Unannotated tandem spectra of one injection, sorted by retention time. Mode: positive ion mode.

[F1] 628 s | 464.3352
m/z (Th)	INTENSITY
133.0304	5
135.0292	6
145.0294	8
147.0545	6
159.0745	5
161.1233	6
213.1725	5
217.2628	7
243.2046	29
267.2392	6
285.3218	7
297.2100	8
298.1390	14
303.2828	5
334.2288	5
387.2538	9
401.2701	8
405.3402	9
408.2000	65
419.3685	20
446.3502	20
447.1932	100

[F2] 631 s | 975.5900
m/z (Th)	INTENSITY
319.0800	4
320.0673	9
375.2008	24
376.1474	39
377.1287	11
431.2682	13
432.2268	29
433.1611	5
487.2859	57
488.3063	100
489.4198	61
790.5088	7
824.4471	7
888.6165	6
890.5094	5
916.5151	9
919.3088	6
920.4591	5
946.4553	4
957.5667	8

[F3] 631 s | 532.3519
m/z (Th)	INTENSITY
375.1705	100
431.2327	78
487.2952	28
532.3532	5

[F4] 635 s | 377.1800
m/z (Th)	INTENSITY
263.0455	21
264.0488	78
265.0510	96
319.1073	5
320.1113	45
321.1138	100
377.1773	34

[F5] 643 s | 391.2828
m/z (Th)	INTENSITY
113.0804	33
148.9707	100
167.0228	18
261.0487	23
279.1345	94
335.1858	5
373.2679	5

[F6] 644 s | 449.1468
m/z (Th)	INTENSITY
154.9168	6
313.2387	87
393.0502	100
404.3038	11
431.3189	4

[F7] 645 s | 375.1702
m/z (Th)	INTENSITY
263.0455	48
319.1081	100
375.1705	51

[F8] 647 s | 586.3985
m/z (Th)	INTENSITY
201.1634	8
431.1520	6
435.3979	12
487.4066	59
505.3807	8
523.4146	8
526.4482	6
527.3436	5
541.4530	6
545.2701	4
568.4832	14
569.4352	100

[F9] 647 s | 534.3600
m/z (Th)	INTENSITY
195.0021	4
340.2916	4
375.1716	9
376.1731	42
377.1766	59
432.2365	45
433.2386	100
474.8676	13
488.2964	11
489.3018	67
492.8799	6
534.3581	28

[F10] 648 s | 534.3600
m/z (Th)	INTENSITY
432.2868	9
433.2867	20
488.3405	22
489.3174	100
489.9692	7

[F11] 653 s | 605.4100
m/z (Th)	INTENSITY
265.2018	14
267.2686	5
321.2042	4
361.3140	15
546.2971	16
547.3198	100
560.3262	4
587.3704	11

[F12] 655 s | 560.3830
m/z (Th)	INTENSITY
123.1190	11
269.1188	15
321.1428	9
323.2577	10
331.7587	11
343.2321	8
412.0710	8
429.1358	12
439.1977	19
462.4019	10
475.5225	8
479.5151	30
486.3521	8
489.2172	9
497.4039	47
500.2593	13
502.4790	19
504.3580	8
513.1349	10
515.3682	76
542.3658	70
543.3885	100

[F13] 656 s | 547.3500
m/z (Th)	INTENSITY
362.2525	8
502.3105	19
529.2554	19
530.3694	100
538.6489	5

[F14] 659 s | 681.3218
m/z (Th)	INTENSITY
194.9422	90
361.4012	9
478.4425	10
487.1324	10
495.5139	10
496.4418	33
560.2476	14
565.5272	9
581.3776	9
591.7429	11
593.2709	10
605.5096	10
618.5297	14
620.1829	19
621.2551	12
623.4200	11
636.5125	8
639.0494	8
645.2838	9
663.3481	100
664.4703	11
669.8624	10

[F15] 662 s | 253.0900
m/z (Th)	INTENSITY
59.0867	17
123.1183	6
127.0793	5
135.1538	5
137.1262	6
141.0114	6
151.1217	5
155.1120	5
175.0803	4
192.9893	14
194.2061	5
195.0130	41
197.0247	9
207.2065	16
210.9211	54
217.2415	18
235.0995	100
236.0786	5

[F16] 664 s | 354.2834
m/z (Th)	INTENSITY
103.0863	100
175.0285	74
309.1607	4
336.1737	9
337.1933	33

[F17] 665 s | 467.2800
m/z (Th)	INTENSITY
104.0571	14
183.9950	20
194.9116	5
389.2089	7
404.1894	6
407.2345	18
408.9474	4
411.1801	5
421.4117	23
422.3839	29
431.2476	10
435.2708	4
448.6713	7
449.2807	61
450.2908	100
451.1016	4
459.0025	7

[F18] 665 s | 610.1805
m/z (Th)	INTENSITY
149.0440	48
167.0547	8
221.0831	52
225.0419	6
239.0936	26
266.9975	14
281.0496	32
285.0083	100
299.0603	41
344.9747	13
355.0681	82
400.9820	24
415.0358	5
418.9933	16
425.3231	6

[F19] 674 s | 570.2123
m/z (Th)	INTENSITY
311.1440	5
385.1935	39
449.1805	30
465.3104	6
507.2369	21
512.3786	4
525.3752	16
552.2771	64
553.3542	100
554.1396	4

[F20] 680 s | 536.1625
m/z (Th)	INTENSITY
149.0441	55
167.0545	12
221.0832	13
223.0624	10
239.0934	5
281.0498	75
299.0604	100
326.9638	7
341.0160	11
344.9746	23
359.0269	13
415.0345	44

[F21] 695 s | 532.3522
m/z (Th)	INTENSITY
375.1705	100
431.2328	78
487.2951	27
532.3526	5

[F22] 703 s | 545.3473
m/z (Th)	INTENSITY
197.1081	18
208.1952	15
353.3094	15
370.3436	30
385.2776	12
388.9674	10
400.2856	9
405.1208	10
413.3532	21
425.3948	11
432.3590	10
439.5325	10
458.2778	21
465.4630	20
474.3823	19
485.3376	16
487.3573	15
510.4374	20
525.9085	8
527.2195	100
528.4105	17
536.9639	16

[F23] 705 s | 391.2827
m/z (Th)	INTENSITY
71.1030	16
113.0701	33
148.9632	93
166.9804	17
261.0739	26
279.1030	100
373.2967	12

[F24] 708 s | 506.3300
m/z (Th)	INTENSITY
184.0716	9
375.1725	10
376.1734	48
377.1767	75
432.2353	36
433.2383	100
488.2961	4
489.3015	52

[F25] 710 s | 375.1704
m/z (Th)	INTENSITY
263.0455	49
319.1080	100
375.1705	54

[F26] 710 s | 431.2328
m/z (Th)	INTENSITY
263.0452	11
319.1082	58
375.1706	100

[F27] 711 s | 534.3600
m/z (Th)	INTENSITY
375.1707	19
376.1738	81
377.1768	97
431.2257	6
432.2359	52
433.2389	100
474.8684	6
488.2998	6
489.3012	43
534.3590	6

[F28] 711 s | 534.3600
m/z (Th)	INTENSITY
432.2423	10
433.2310	19
488.3311	26
489.2982	100
489.9135	4

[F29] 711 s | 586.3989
m/z (Th)	INTENSITY
431.1216	13
487.2538	100
526.2267	32
527.3795	7
545.2346	17
568.4017	9
569.4802	18

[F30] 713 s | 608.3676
m/z (Th)	INTENSITY
207.2151	14
213.8542	13
364.2690	11
423.4404	33
501.4838	14
504.1736	23
510.5222	25
527.4882	14
531.3232	11
537.2225	12
545.4177	22
549.5253	15
552.2844	28
553.1912	16
563.5410	26
564.3866	12
565.3702	15
566.4081	14
567.3380	13
590.4766	61
591.4854	100
600.0472	11

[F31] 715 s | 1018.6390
m/z (Th)	INTENSITY
229.8449	4
397.2221	5
531.2661	89
532.2175	100
534.2998	7
720.3990	6
959.8969	5
1001.2263	4
1018.6510	36

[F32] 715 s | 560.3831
m/z (Th)	INTENSITY
342.2764	5
403.0640	4
431.3380	6
459.3563	6
487.2444	100
488.2666	22
496.6873	8
497.4158	5
515.4160	21
542.6570	18
543.4663	38

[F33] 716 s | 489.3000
m/z (Th)	INTENSITY
319.1072	4
320.1110	15
321.1132	16
375.1703	8
376.1735	60
377.1769	100
433.2401	13

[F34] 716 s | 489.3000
m/z (Th)	INTENSITY
376.2242	8
377.1989	12
432.3235	34
433.2495	100
433.9594	6

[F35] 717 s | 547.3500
m/z (Th)	INTENSITY
362.2154	11
405.3941	4
431.2562	5
475.6634	10
487.2507	100
488.2943	20
489.2608	4
501.4729	9
502.3432	69
529.3146	50
530.3676	58
538.2855	25
538.9051	6

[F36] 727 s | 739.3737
m/z (Th)	INTENSITY
303.9153	21
459.3106	21
483.1744	19
517.2878	28
531.3531	21
545.5293	61
554.5876	51
599.3820	18
603.2781	21
638.4464	17
641.7421	83
652.3523	23
655.3998	21
665.4928	20
679.2933	56
680.4612	26
681.8380	28
683.8677	29
703.3375	42
721.5054	100
722.6108	22
730.8638	29

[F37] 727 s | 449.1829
m/z (Th)	INTENSITY
97.0045	9
98.9839	5
117.0095	100
118.0129	24
136.9990	7
147.0198	48
148.0233	15
149.0355	12
155.0095	12
165.0301	27
166.0339	8
179.0457	11
180.0492	5
210.9908	5
213.0063	13
243.0169	64
244.0204	27
349.0948	5
354.1888	9
362.0986	13
388.1519	7
418.1604	18

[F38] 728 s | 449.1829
m/z (Th)	INTENSITY
146.9501	9
242.9548	100
243.9385	45
405.1094	9
418.1407	35

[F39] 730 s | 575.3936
m/z (Th)	INTENSITY
127.1428	12
165.1211	15
319.2661	12
357.3193	11
389.3744	18
390.3614	73
403.3919	19
404.2444	14
432.3572	20
487.4413	18
488.3926	48
502.4300	12
512.5576	12
517.3257	27
529.4287	20
530.4772	100
531.4226	16
533.3139	23
539.2682	15
540.3801	12
557.4208	89
558.3534	24

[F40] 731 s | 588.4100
m/z (Th)	INTENSITY
339.7469	24
441.2342	17
458.3228	21
467.2932	15
489.4174	29
490.3289	23
501.2732	36
507.4892	43
522.2968	16
525.4396	35
527.2012	21
527.8728	20
528.6206	26
531.2391	17
532.3610	29
542.4604	22
543.3801	79
545.5803	17
553.2358	28
569.2736	17
570.3438	90
571.4464	100

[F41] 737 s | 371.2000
m/z (Th)	INTENSITY
101.0593	13
116.9676	23
159.0198	83
165.0303	6
195.0350	62
211.0508	6
215.0820	69
268.9488	6
371.1966	100

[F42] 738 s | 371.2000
m/z (Th)	INTENSITY
83.1194	6
101.0141	5
129.0274	8
146.9779	6
158.9990	43
165.0385	7
194.9955	10
211.0650	7
215.0830	100
241.0759	7
259.1628	24
311.0173	5
315.1235	10
329.0294	37
353.1521	10
355.1100	12

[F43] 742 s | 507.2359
m/z (Th)	INTENSITY
122.1348	7
176.9019	14
194.9456	52
313.2610	14
353.2192	17
354.3085	10
383.3093	16
387.2065	6
415.2772	40
416.2536	25
421.2092	38
427.4190	6
445.3628	37
447.3130	8
450.3122	10
453.2877	13
463.2035	62
473.2691	7
489.3044	100
490.2968	69
491.2846	24
499.4200	14

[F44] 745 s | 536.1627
m/z (Th)	INTENSITY
147.0648	4
149.0441	73
167.0545	16
221.0831	13
223.0623	7
225.0414	9
239.0933	5
281.0497	79
299.0602	100
326.9640	10
341.0164	7
344.9745	36
359.0267	12
415.0346	13

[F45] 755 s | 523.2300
m/z (Th)	INTENSITY
104.1067	6
151.0286	6
153.0263	14
184.0723	100
185.0759	37
186.0768	32
431.1847	7
449.1947	14
467.2083	5

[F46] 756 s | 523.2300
m/z (Th)	INTENSITY
184.0066	82
185.0700	36
186.1429	32
187.1253	6
195.0625	5
287.0584	6
337.0997	5
431.1834	7
435.4020	6
450.2700	5
460.4592	6
463.2676	6
465.2972	31
467.1680	22
477.4187	8
481.2254	66
487.4329	6
502.3770	8
503.4844	5
504.3970	100
505.3791	84
506.3642	16

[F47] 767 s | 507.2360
m/z (Th)	INTENSITY
146.8896	6
177.0092	5
195.0335	20
313.2307	9
353.3130	9
366.3690	6
383.2630	35
405.2420	7
408.1048	11
414.9477	38
418.0900	5
426.3700	5
443.3036	5
447.2602	8
448.2513	10
449.1361	19
451.2755	5
461.2939	8
462.1767	10
489.0945	100
490.0663	9
498.8600	7

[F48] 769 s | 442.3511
m/z (Th)	INTENSITY
97.1165	6
109.0608	11
123.0791	7
125.0942	8
137.1468	10
144.9746	41
151.0194	8
165.0987	11
221.1565	45
239.1321	100
242.2250	9
245.1141	29
263.1494	24
270.2046	13
271.1550	21
281.2554	8
365.3022	13
379.3252	19
383.2376	68
397.3503	92
424.2998	17
425.3636	9

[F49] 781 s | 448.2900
m/z (Th)	INTENSITY
243.0227	11
329.1112	13
392.1548	8
402.3749	6
403.1978	100
430.2855	6

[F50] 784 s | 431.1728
m/z (Th)	INTENSITY
208.9802	5
215.1139	13
223.1019	6
237.0320	6
241.2095	14
243.1432	6
271.1763	33
279.2077	15
318.9542	32
320.9322	44
335.1691	91
343.1411	9
353.2197	7
375.1298	100
376.1851	5
386.2855	4
413.3805	6

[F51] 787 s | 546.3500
m/z (Th)	INTENSITY
183.9792	19
184.9756	6
361.3557	5
485.2468	11
528.3684	100
529.3548	97
529.9843	4

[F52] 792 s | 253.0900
m/z (Th)	INTENSITY
123.1085	5
141.1882	4
146.9951	5
151.1351	7
155.1577	4
169.1161	8
175.1503	6
192.9597	13
195.0753	38
197.1289	8
207.2044	15
209.0255	4
211.0762	51
212.0706	6
217.2000	26
235.1153	100
235.9556	10

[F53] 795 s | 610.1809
m/z (Th)	INTENSITY
149.0441	42
167.0547	10
184.0723	50
221.0832	47
225.0420	7
239.0939	24
266.9981	15
268.9773	5
281.0500	33
285.0084	100
299.0605	40
344.9744	13
355.0683	69
400.9832	24
415.0348	8
418.9944	14

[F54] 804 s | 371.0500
m/z (Th)	INTENSITY
129.0628	8
147.0249	9
194.9445	11
241.1017	8
259.1238	25
295.0231	6
301.1570	4
311.0235	5
328.9775	49
353.2366	13
355.0798	100

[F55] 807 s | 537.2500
m/z (Th)	INTENSITY
149.0441	57
150.0433	14
167.0545	11
184.0724	36
221.0829	10
223.0628	10
281.0499	59
282.0503	62
299.0604	68
300.0608	85
304.9027	17
322.9131	27
342.0160	11
345.9749	14
360.0271	15
360.8370	10
415.0338	18
416.0350	71
419.8508	54
453.8561	12
478.8631	100
504.1053	11

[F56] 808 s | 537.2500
m/z (Th)	INTENSITY
280.9799	11
282.0033	13
478.9753	8
504.0488	37
520.0612	100

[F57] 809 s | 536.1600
m/z (Th)	INTENSITY
149.0441	45
167.0546	9
184.0723	34
221.0831	12
223.0624	10
239.0933	5
281.0498	77
299.0604	100
341.0162	9
344.9743	12
359.0272	15
415.0347	62
476.8691	8
503.1045	10

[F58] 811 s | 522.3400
m/z (Th)	INTENSITY
183.9991	20
185.0298	9
186.1052	5
503.3648	27
504.3649	100

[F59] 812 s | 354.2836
m/z (Th)	INTENSITY
103.0387	100
175.0920	65
266.9922	10
336.2606	8
337.2350	39

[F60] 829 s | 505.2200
m/z (Th)	INTENSITY
364.3146	9
445.3053	4
449.1678	5
459.2772	5
460.3429	7
486.4959	5
487.3372	43
488.3176	100

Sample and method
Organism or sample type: Mus musculus
Acquired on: LTQ Orbitrap Velos
Study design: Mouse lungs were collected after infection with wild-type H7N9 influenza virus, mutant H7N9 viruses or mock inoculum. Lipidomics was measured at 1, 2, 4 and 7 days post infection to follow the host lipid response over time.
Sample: material: lung; time: 7 days; method: lipidomics LC-MS/MS positive mode, LTQ Orbitrap Velos
Data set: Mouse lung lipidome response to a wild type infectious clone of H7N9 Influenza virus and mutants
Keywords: omics, lipidomics, H7N9
Accession: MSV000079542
